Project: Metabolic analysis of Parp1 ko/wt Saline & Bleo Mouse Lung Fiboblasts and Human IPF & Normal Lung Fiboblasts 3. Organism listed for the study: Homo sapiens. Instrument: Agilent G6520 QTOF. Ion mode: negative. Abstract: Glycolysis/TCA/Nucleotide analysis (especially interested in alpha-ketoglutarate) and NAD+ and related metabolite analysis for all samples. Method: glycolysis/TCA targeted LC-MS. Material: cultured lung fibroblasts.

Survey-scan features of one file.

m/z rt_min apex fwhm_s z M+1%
1046.005 34.06 3.4e3 7 - -
171.137 34.06 2.9e3 10 - -
796.020 34.06 2.8e3 6 1 31
357.930 34.06 2.7e3 7 - -
253.216 34.06 2.6e3 8 - -
603.957 34.06 2.6e3 6 - -
303.232 34.06 2.5e3 6 1 22
1005.969 34.06 2.5e3 13 - -
481.964 34.06 2.5e3 8 - -
593.976 34.06 2.2e3 6 - -
882.999 34.06 2.0e3 8 1 51
1008.003 34.06 2.0e3 10 - -
805.985 34.19 1.7e5 6 1 17
1040.038 34.19 1.2e5 5 1 26
997.013 34.19 1.0e5 5 - -
727.992 34.19 3.5e4 5 - -
896.016 34.19 2.7e4 4 1 18
705.990 34.19 2.6e4 6 - -
120.038 34.19 1.9e4 6 - -
827.984 34.19 1.2e4 5 1 18
261.060 34.19 1.1e4 5 - -
151.055 34.19 8.6e3 4 - -
581.957 34.19 7.5e3 5 1 12
1176.232 34.19 6.1e3 4 - -
1072.056 34.19 4.2e3 4 1 28
978.975 34.19 3.9e3 5 - -
305.247 34.19 3.2e3 5 - -
693.969 34.19 3.0e3 5 - -
796.020 34.19 2.9e3 4 - -
1046.007 34.19 2.5e3 7 - -
999.018 34.19 2.2e3 5 - -
603.959 34.19 2.2e3 5 - -
469.945 34.19 2.0e3 6 - -
996.011 34.32 5.6e5 7 1 22
982.992 34.32 5.1e4 5 1 20
727.992 34.32 4.5e4 7 1 16
966.995 34.32 3.7e4 8 1 22
896.015 34.32 3.3e4 5 1 19
827.985 34.32 1.2e4 7 1 21
151.055 34.32 1.1e4 4 - -
581.958 34.32 8.6e3 7 1 16
1033.985 34.32 7.6e3 8 1 28
1176.234 34.32 7.0e3 4 1 40
253.216 34.32 5.1e3 8 - -
691.975 34.32 4.9e3 7 1 15
978.976 34.32 4.9e3 4 - -
281.247 34.32 4.6e3 8 1 16
605.996 34.32 4.5e3 8 - -
227.201 34.32 3.8e3 7 - -
1046.005 34.32 3.7e3 7 1 23
305.247 34.32 3.5e3 8 - -
241.217 34.32 3.3e3 8 - -
481.964 34.32 2.9e3 9 - -
303.232 34.32 2.8e3 6 - -
882.996 34.32 2.6e3 6 - -
283.263 34.34 1.8e4 8 1 21
242.177 34.34 3.4e3 5 - -
796.021 34.34 3.2e3 7 - -
357.930 34.34 2.6e3 9 - -
113.020 34.34 2.5e3 6 - -
